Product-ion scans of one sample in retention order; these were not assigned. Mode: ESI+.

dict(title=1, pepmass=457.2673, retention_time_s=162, peak_list=[(101.0574,7),(110.0735,9),(166.0398,5),(171.0351,6),(177.0648,8),(181.0998,11),(183.1129,7),(201.1205,14),(204.0293,8),(207.1281,7),(209.0890,10),(210.0871,5),(211.1433,13),(212.1116,5),(220.0059,5),(227.1466,4),(229.1559,100),(230.1265,4),(231.8905,7),(252.9857,6),(285.0657,5),(314.2153,5),(354.1781,5),(359.2493,5),(368.1105,4)])

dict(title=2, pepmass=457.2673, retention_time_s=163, peak_list=[(116.0764,9),(148.0803,5),(182.0975,6),(183.1106,6),(183.1381,5),(187.0820,6),(201.1222,22),(202.1280,6),(209.0927,10),(209.1225,5),(217.1227,6),(225.0159,5),(229.1210,12),(229.1541,100),(230.1513,7),(240.1374,5),(241.1211,7),(319.7936,6),(340.1948,8),(350.1210,5),(399.2403,7),(416.2237,4)])

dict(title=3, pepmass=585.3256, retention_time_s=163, peak_list=[(115.0866,28),(148.0668,21),(171.1147,13),(197.1283,80),(198.1254,57),(211.1074,15),(214.1688,26),(226.1182,100),(227.1213,19),(229.1292,17),(242.1535,23),(307.1757,19),(325.1817,32),(326.1940,20),(339.2027,23),(340.2042,19),(355.1640,18),(371.1905,34),(389.2081,24),(390.2056,13),(393.9600,14),(415.2473,16),(460.3091,21),(469.2286,19),(486.2642,44),(487.2643,20),(558.0272,73),(585.3208,37)])

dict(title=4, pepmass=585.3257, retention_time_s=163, peak_list=[(169.1303,13),(189.1541,16),(197.1283,21),(198.1216,14),(214.1579,32),(224.1229,13),(226.1190,100),(227.1273,16),(245.1158,14),(262.1453,17),(290.9889,13),(323.0918,15),(339.2006,21),(349.9526,14),(353.0502,15),(393.9645,18),(410.2708,16),(413.9688,20),(415.2737,17),(453.2136,14),(455.9948,14),(460.3032,25),(469.2171,30),(472.2426,16),(486.2542,50),(487.2610,33),(558.0139,48),(585.3229,72)])

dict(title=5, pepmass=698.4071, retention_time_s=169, peak_list=[(120.0694,15),(166.0822,12),(183.1513,38),(184.1460,15),(187.1073,12),(187.1418,12),(199.1124,24),(211.1471,70),(215.1432,12),(217.1172,51),(218.1214,26),(284.1985,15),(293.1780,14),(294.1815,48),(312.1914,100),(314.1953,19),(318.1598,50),(369.2184,12),(373.1267,13),(383.2258,17),(384.2444,17),(412.9845,14),(444.1381,12),(482.2997,27),(528.3073,62),(529.3120,25),(566.5234,18),(596.5292,13)])

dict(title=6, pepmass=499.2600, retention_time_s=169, peak_list=[(126.0566,9),(132.9794,7),(157.1352,8),(163.0784,7),(167.1170,13),(204.0550,7),(209.0913,10),(209.1233,8),(217.1196,100),(218.1143,9),(227.0959,9),(229.1511,7),(266.1258,8),(296.1679,9),(300.1456,10),(314.1712,53),(315.1774,24),(318.1610,14),(328.6809,20),(346.1539,36),(347.1584,22),(363.1780,25),(446.2174,21),(447.2103,10),(456.2079,10),(474.2098,96),(475.2110,28),(497.2827,7)])

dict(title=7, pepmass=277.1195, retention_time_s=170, peak_list=[(120.0828,100),(120.1257,10),(121.0729,11),(121.0931,12),(122.0783,5),(126.0911,11),(131.0498,16),(137.1051,12),(166.0868,9),(168.1062,9),(186.0950,9),(187.0991,21),(188.9773,15),(194.9415,8),(201.0450,11),(213.1064,11),(261.0788,7),(275.1410,12)])

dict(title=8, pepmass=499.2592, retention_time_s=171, peak_list=[(110.0708,15),(116.0698,18),(181.0930,22),(193.1212,13),(195.1152,17),(199.1024,12),(211.1463,20),(217.1181,100),(227.1066,14),(239.1508,13),(263.1411,13),(266.1228,17),(267.1282,16),(270.1056,13),(296.1064,12),(302.1812,14),(313.1082,13),(313.1852,12),(314.1672,36),(315.1791,25),(346.1522,31),(362.8388,14),(363.1742,30),(387.1973,21),(446.2164,30),(460.4005,12),(474.2066,53),(475.2213,20)])

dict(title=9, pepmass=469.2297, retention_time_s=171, peak_list=[(127.0888,14),(127.1258,13),(130.0497,14),(167.0822,9),(183.1508,18),(191.1397,13),(195.0800,13),(214.1150,13),(229.1562,100),(229.2010,11),(230.1361,10),(230.1598,32),(232.0996,12),(235.9939,8),(241.0795,13),(243.0972,10),(255.1036,16),(260.0217,11),(262.1087,10),(281.9379,8),(285.1387,12),(294.1034,11),(296.1599,9),(329.8599,8),(338.0783,14),(338.1303,15),(360.6630,13),(375.0139,8)])

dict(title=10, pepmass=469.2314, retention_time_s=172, peak_list=[(110.0703,31),(184.1339,8),(186.1056,13),(196.0603,8),(197.1351,12),(198.1392,9),(210.1183,8),(213.0866,18),(229.1553,100),(230.1579,34),(259.0703,9),(261.0506,9),(266.7824,7),(277.1548,9),(285.1111,9),(287.0644,11),(292.1336,16),(303.1371,11),(333.8676,10),(340.1523,8),(341.1602,6),(361.1557,7),(378.7205,5),(380.1310,10),(397.1622,12),(399.1836,6),(431.1599,7),(466.2618,8)])

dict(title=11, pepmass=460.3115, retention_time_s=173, peak_list=[(105.0568,11),(131.0677,11),(132.1041,14),(133.0867,100),(135.0904,16),(137.0439,10),(175.0921,12),(177.1133,38),(199.0724,13),(206.0459,20),(209.0521,11),(213.1002,13),(213.8901,9),(231.1305,11),(243.1367,19),(249.1375,11),(251.0502,16),(265.1809,10),(269.1128,13),(283.1700,9),(345.1757,12),(348.1944,10),(369.1586,10),(371.2293,29),(412.4984,10),(415.2501,34),(416.2578,12),(457.3036,14)])

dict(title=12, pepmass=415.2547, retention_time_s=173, peak_list=[(115.0261,16),(123.1151,13),(127.0871,13),(128.1089,10),(159.0390,15),(159.0721,18),(161.1263,14),(161.1438,13),(163.0719,17),(171.1096,13),(173.0962,12),(177.1222,15),(182.0824,21),(189.0819,10),(196.9774,12),(202.1100,96),(203.1095,15),(211.1368,12),(214.1021,13),(216.1229,100),(228.1039,10),(263.1297,15),(298.1349,13),(303.1285,15),(316.1927,11),(341.2128,12),(368.1003,13),(395.0095,11)])

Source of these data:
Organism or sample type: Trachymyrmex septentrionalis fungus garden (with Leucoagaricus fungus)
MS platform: maXis
Setting: North Carolina (colony collection site)
Method: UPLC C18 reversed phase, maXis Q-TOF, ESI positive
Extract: dichloromethane-methanol 2:1
Health: healthy
Latitude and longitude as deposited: 34.68 N, 78.60 W
Material: fungus garden
Title: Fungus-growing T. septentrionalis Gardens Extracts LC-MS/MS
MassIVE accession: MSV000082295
